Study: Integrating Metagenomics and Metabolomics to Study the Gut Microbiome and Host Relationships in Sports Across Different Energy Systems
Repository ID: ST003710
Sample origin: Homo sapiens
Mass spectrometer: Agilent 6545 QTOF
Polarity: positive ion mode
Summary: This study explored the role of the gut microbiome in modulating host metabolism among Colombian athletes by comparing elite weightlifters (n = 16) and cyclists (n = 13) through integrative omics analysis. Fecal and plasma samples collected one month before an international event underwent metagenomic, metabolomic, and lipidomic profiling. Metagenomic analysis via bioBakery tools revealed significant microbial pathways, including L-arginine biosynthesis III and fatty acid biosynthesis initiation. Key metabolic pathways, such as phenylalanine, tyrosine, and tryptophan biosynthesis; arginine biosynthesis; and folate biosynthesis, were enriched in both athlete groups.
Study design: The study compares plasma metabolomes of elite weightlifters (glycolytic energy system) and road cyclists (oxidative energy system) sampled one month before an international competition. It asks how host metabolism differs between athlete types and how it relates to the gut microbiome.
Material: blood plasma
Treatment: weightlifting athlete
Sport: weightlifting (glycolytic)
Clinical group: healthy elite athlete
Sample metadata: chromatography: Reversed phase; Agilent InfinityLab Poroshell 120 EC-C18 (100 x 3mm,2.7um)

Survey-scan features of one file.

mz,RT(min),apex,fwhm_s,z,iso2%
629.165,13.03,2.1e3,3,-,-
661.454,13.03,2.0e3,7,-,-
118.967,13.03,1.8e3,25,-,-
123.117,13.03,1.2e3,13,-,-
232.170,13.05,4.7e3,5,-,-
163.112,13.05,4.2e3,5,-,-
93.956,13.05,1.7e3,52,-,-
281.248,13.05,1.6e3,18,-,-
406.330,13.05,1.6e3,22,-,-
311.164,13.05,1.3e3,5,-,-
89.940,13.05,1.2e3,7,-,-
885.503,13.05,1.2e3,13,-,-
617.426,13.07,2.9e3,6,1,-
881.484,13.07,2.0e3,32,-,-
121.101,13.08,1.9e3,22,-,-
381.207,13.08,1.9e3,6,-,-
472.327,13.08,1.8e3,10,-,-
886.497,13.08,1.2e3,42,-,-
575.284,13.10,5.4e3,7,1,-
609.187,13.10,2.2e3,8,-,-
341.288,13.10,1.7e3,10,-,-
451.364,13.10,1.5e3,7,-,-
98.972,13.10,1.5e3,53,-,-
930.491,13.10,1.4e3,8,-,-
858.494,13.10,1.3e3,9,-,-
468.390,13.12,5.7e3,7,1,-
473.346,13.12,5.1e3,7,-,-
573.401,13.12,3.7e3,6,1,-
249.185,13.12,2.5e3,5,-,-
191.143,13.12,2.2e3,6,-,-
84.945,13.12,1.4e3,14,-,-
719.566,13.12,1.3e3,7,-,-
288.254,13.12,1.3e3,11,-,-
505.350,13.12,1.2e3,17,-,-
277.217,13.12,1.2e3,11,-,-
75.954,13.12,1.2e3,12,-,-
504.307,13.13,7.0e3,4,-,-
473.361,13.13,4.9e3,7,-,-
529.375,13.13,3.9e3,9,-,-
483.369,13.13,3.6e3,4,-,-
